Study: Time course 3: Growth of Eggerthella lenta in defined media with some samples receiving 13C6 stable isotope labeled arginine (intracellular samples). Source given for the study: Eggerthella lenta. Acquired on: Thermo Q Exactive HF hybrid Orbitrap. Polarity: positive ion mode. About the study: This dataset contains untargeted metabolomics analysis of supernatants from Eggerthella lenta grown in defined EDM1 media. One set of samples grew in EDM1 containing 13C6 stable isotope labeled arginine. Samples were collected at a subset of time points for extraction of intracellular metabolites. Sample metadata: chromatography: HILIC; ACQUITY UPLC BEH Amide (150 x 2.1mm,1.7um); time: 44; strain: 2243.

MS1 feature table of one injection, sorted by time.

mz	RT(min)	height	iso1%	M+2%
643.263	6.93	4.7e4	-	-
448.742	6.93	4.4e4	-	-
345.185	6.94	6.4e5	18	-
280.819	6.94	2.0e5	-	-
232.027	6.94	1.2e5	-	-
114.893	6.94	1.2e5	-	-
69.070	6.94	9.5e4	-	-
643.290	6.94	6.1e4	-	-
112.896	6.95	4.4e5	-	-
131.674	6.95	1.2e5	-	-
439.034	6.95	6.8e4	-	-
86.321	6.95	6.4e4	-	-
217.098	6.95	5.2e4	-	-
214.128	6.95	5.1e4	-	-
214.204	6.95	4.7e4	-	-
132.529	6.96	2.2e5	-	-
131.677	6.96	2.1e5	-	-
85.873	6.96	5.6e4	-	-
88.076	6.97	3.2e5	-	-
132.128	6.97	2.4e5	-	-
214.116	6.97	1.2e5	-	-
176.092	6.98	1.9e5	-	-
214.060	6.98	9.9e4	-	-
125.071	6.98	9.0e4	-	-
437.906	6.98	5.4e4	-	-
74.100	6.99	1.6e5	-	-
119.086	6.99	5.4e4	-	-
73.076	7.01	2.3e5	-	-
203.224	7.01	5.4e4	-	-
212.853	7.01	5.1e4	-	-
313.144	7.01	4.3e4	-	-
214.144	7.02	1.5e5	-	-
115.087	7.03	7.1e5	-	-
142.004	7.03	1.3e5	-	-
215.105	7.03	8.5e4	-	-
60.056	7.03	6.8e4	-	-
78.042	7.03	5.3e4	-	-
214.150	7.05	1.6e5	-	-
139.915	7.05	7.0e4	-	-
200.164	7.05	6.4e4	-	-
